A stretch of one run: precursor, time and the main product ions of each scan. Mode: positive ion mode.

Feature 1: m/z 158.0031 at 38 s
strong (>30%): 97.0075 125.0025
medium (5-30%): 106.9919
weak (<5%): 78.9969 120.0237 130.0080 134.9727 143.0132 148.0186 152.9973 158.0028

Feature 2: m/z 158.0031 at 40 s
strong (>30%): 97.0075 125.0025
medium (5-30%): 106.9919
weak (<5%): 78.9968 120.0236 130.0079 134.9724 143.0130 148.0186 152.9975 158.0029

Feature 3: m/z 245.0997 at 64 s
strong (>30%): 245.0990
weak (<5%): 71.0143 96.0058 143.0850 157.1000 159.0798 171.0799 171.1161 185.0953 189.1265 199.0741 199.1477 217.0844 224.9434 227.1049 227.1420

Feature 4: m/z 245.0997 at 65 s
strong (>30%): 245.0991
weak (<5%): 71.8803 79.9917 102.0752 157.0997 175.0512 189.0910 199.0545 199.0925 199.1093 199.1475 205.1034 217.0622 217.0840 217.1018 217.1211 227.1061 227.1413

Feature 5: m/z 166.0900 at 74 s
strong (>30%): 120.0807
weak (<5%): 103.0541 107.0491 131.0491 138.0554 138.0904 142.9665 148.0750 149.0588

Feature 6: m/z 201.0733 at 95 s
strong (>30%): 201.0740
weak (<5%): 55.9394 67.9727 79.9453 128.9505 129.8979 133.1013 145.1016 149.9864 152.0334 159.0805 173.0968 177.0704

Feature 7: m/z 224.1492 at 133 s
strong (>30%): 150.1282 155.9749 178.1222 206.0810 206.1169
medium (5-30%): 61.0102 62.0242 67.9224 86.9489 93.9850 121.1008 136.0745 143.1304 149.0234 162.0539 178.0857 198.9608

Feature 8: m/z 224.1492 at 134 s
strong (>30%): 150.1273 165.0915 178.0860 196.1342 206.0796 206.1171
medium (5-30%): 57.9218 82.9266 136.0760 139.1126 177.9543

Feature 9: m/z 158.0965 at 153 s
strong (>30%): 125.0023 158.0963
medium (5-30%): 97.0073 106.9917
weak (<5%): 78.9964 98.0597 102.1268 120.0221 130.0068 140.1059 143.0120 148.0178

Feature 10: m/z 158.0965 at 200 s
strong (>30%): 158.0964
medium (5-30%): 125.0024
weak (<5%): 97.0074 102.1275 106.9917

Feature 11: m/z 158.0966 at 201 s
strong (>30%): 158.0964
medium (5-30%): 125.0024
weak (<5%): 97.0074 102.1276 106.9918

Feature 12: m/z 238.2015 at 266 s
strong (>30%): 137.0596 164.1055 192.1006 193.1223 196.1330 220.1693
medium (5-30%): 88.8916 90.9538 94.0242 102.0544 152.0156 175.1106 178.1220 182.1166 203.1422 206.1157 220.0959 220.1318

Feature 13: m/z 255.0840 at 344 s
strong (>30%): 255.0835
medium (5-30%): 125.0593 223.1153
weak (<5%): 68.9829 75.0716 111.0804 130.1593 141.0537 152.8501 169.1011 173.0962 185.0948 191.1066 199.1117 209.1336 219.1023 237.1283 246.1747

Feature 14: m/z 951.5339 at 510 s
strong (>30%): 951.5336
weak (<5%): 375.8213

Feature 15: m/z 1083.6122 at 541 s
strong (>30%): 1083.6128
weak (<5%): 68.1615 97.0907

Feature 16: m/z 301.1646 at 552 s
strong (>30%): 59.0489 69.0696 99.0074 185.0807 301.1619
medium (5-30%): 87.0802 117.0181 157.0494
weak (<5%): 57.0333 117.0907 128.1064 147.0803 167.0706 169.0860 194.0526 241.1218 255.1131 283.1696

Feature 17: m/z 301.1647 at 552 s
strong (>30%): 59.0489 69.0697 99.0075 185.0808 301.1621
medium (5-30%): 87.0802 117.0181 157.0493
weak (<5%): 57.0332 117.0538 117.0904 128.1070 130.1225 173.0959 193.0496 194.0522 255.1137 283.1686

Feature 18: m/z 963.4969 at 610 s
strong (>30%): 963.4967
medium (5-30%): 905.4890 906.4948
weak (<5%): 345.1509 389.1759

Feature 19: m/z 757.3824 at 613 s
strong (>30%): 757.3810
weak (<5%): 422.0176

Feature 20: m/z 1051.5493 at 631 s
strong (>30%): 1051.5482
medium (5-30%): 111.0841 993.5432 994.5411

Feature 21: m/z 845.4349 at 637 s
strong (>30%): 845.4333
weak (<5%): 206.4792 345.1490

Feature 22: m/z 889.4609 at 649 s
strong (>30%): 889.4598
weak (<5%): 68.9347 115.1328 181.8504 183.0638 186.8091 233.1474 254.8733 262.1841 275.0044 448.5314 493.5029 595.0298 611.7763 785.1610 838.6236

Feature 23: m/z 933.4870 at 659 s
strong (>30%): 933.4859
weak (<5%): 125.0120 133.0627 198.8541 202.2341 221.1564 246.0701 294.7099 318.1054 372.2368 458.3141 476.1617 505.8528 625.1900 755.0626

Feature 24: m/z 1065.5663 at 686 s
strong (>30%): 1065.5656
weak (<5%): 307.4062 969.3893

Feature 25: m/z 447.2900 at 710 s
strong (>30%): 447.2925
medium (5-30%): 446.2810

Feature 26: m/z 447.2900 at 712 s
strong (>30%): 447.2926
medium (5-30%): 446.2809

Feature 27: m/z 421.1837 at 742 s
strong (>30%): 149.0236 193.0499 305.1001 421.1860
medium (5-30%): 69.0698 194.0532 217.0864 261.1126 306.1034
weak (<5%): 143.0341 150.0269 189.0551 207.0656 218.0896 237.0764 255.0872 262.1156 281.1024

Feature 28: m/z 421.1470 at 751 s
strong (>30%): 305.0611 305.0972 421.1419
medium (5-30%): 149.0233 189.0546 193.0495 207.0649 306.0647 306.1010
weak (<5%): 99.0074 139.0728 150.0268 157.0498 247.0958 255.1197 255.1563 261.1112 279.1214

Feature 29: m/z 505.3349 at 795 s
strong (>30%): 505.3346
medium (5-30%): 504.3229

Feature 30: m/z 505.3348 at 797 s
strong (>30%): 505.3344
medium (5-30%): 504.3227

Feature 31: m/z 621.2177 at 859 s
strong (>30%): 149.0233 241.0317 339.1055
medium (5-30%): 143.0319 189.0549 193.0497 207.0656 255.0479 295.0820 305.0998 310.2539 341.0674 353.1218 385.0933 403.1742 407.1318 505.1215 549.3625

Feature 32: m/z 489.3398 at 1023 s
strong (>30%): 489.3394
weak (<5%): 446.2794

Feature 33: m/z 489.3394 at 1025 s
strong (>30%): 489.3393
weak (<5%): 446.2824

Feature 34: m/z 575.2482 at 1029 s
strong (>30%): 225.0733 323.1466 575.2514
medium (5-30%): 139.0006 149.0234 217.0862 351.1415 373.1622 391.1342 391.1744 489.1106 489.1829
weak (<5%): 69.0694 189.0533 207.0640 237.0717 253.1043 373.1254

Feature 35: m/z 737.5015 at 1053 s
strong (>30%): 737.5023

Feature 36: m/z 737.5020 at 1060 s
strong (>30%): 737.5024
weak (<5%): 389.2496

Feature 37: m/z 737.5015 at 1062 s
strong (>30%): 737.5020

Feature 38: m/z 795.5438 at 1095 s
strong (>30%): 795.5438

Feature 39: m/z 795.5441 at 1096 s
strong (>30%): 795.5439

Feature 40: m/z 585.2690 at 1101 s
strong (>30%): 149.0233 217.0858 253.1070
medium (5-30%): 69.0697 150.0265 189.0547 207.0652 218.0891 254.1107 275.1280 293.1383 355.0810 383.1126
weak (<5%): 167.0338 199.0753 235.0964 294.1425 401.1220

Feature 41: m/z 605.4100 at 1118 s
strong (>30%): 605.4135
weak (<5%): 562.3634 563.3677

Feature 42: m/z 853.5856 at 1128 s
strong (>30%): 853.5856

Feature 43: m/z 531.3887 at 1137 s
strong (>30%): 95.0850 107.0854 119.0851 121.1004 135.1164 149.0230 189.0531 193.0488 363.1618 385.0933 471.3152

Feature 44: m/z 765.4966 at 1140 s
strong (>30%): 765.4965

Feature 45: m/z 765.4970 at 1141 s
strong (>30%): 765.4975

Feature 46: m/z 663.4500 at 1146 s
strong (>30%): 663.4554
medium (5-30%): 620.4063
weak (<5%): 621.4079

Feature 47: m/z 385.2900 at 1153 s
strong (>30%): 385.2928
weak (<5%): 217.1044 267.1207 268.1233 282.1394 327.1411 328.1446 329.1472

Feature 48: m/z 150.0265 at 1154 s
strong (>30%): 150.0267
medium (5-30%): 122.0316
weak (<5%): 65.0382 66.0417 94.0366 112.0472 121.0282

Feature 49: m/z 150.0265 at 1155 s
strong (>30%): 150.0267
medium (5-30%): 122.0316
weak (<5%): 65.0384 66.0417 94.0367 112.0473 121.0283

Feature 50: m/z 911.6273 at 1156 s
strong (>30%): 911.6271

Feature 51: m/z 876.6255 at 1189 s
strong (>30%): 145.0859
medium (5-30%): 73.0645 87.0439
weak (<5%): 117.0902

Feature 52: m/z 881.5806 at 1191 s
strong (>30%): 881.5796

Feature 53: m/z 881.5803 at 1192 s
strong (>30%): 881.5794

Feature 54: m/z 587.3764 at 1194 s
strong (>30%): 411.2718 587.3765
medium (5-30%): 199.0941 353.2300 354.2334 369.2248 412.2752
weak (<5%): 137.0573 195.0994 200.0976 295.1880 311.1829 370.2280 413.2778 545.3293

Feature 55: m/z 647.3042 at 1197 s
strong (>30%): 527.3557
medium (5-30%): 469.3139 485.3087 528.3592 647.3041
weak (<5%): 137.0576 470.3177 486.3121

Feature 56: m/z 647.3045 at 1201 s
strong (>30%): 527.3549
medium (5-30%): 469.3131 528.3582 647.3030
weak (<5%): 137.0574 142.9389 470.3157 485.3090

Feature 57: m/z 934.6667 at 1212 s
strong (>30%): 145.0860
medium (5-30%): 73.0646 87.0439
weak (<5%): 412.0050

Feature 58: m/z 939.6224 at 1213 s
strong (>30%): 939.6227
weak (<5%): 206.4762 407.8148

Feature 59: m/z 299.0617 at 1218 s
strong (>30%): 83.0849 95.0853 97.1004 109.1012 123.1159 137.1314 147.1161 159.1163 171.1161 187.1478 197.1317 225.1627 239.1780 243.1732 270.1960 281.1885 281.2252 284.1537

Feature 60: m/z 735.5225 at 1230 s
strong (>30%): 735.5229
weak (<5%): 729.0527

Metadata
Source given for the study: environmental samples
MS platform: Q Exactive
Preparation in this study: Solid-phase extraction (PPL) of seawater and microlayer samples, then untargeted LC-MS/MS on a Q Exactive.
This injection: extract: solid-phase extraction (PPL); material: filter; setting: seaspray mesocosm
Dataset: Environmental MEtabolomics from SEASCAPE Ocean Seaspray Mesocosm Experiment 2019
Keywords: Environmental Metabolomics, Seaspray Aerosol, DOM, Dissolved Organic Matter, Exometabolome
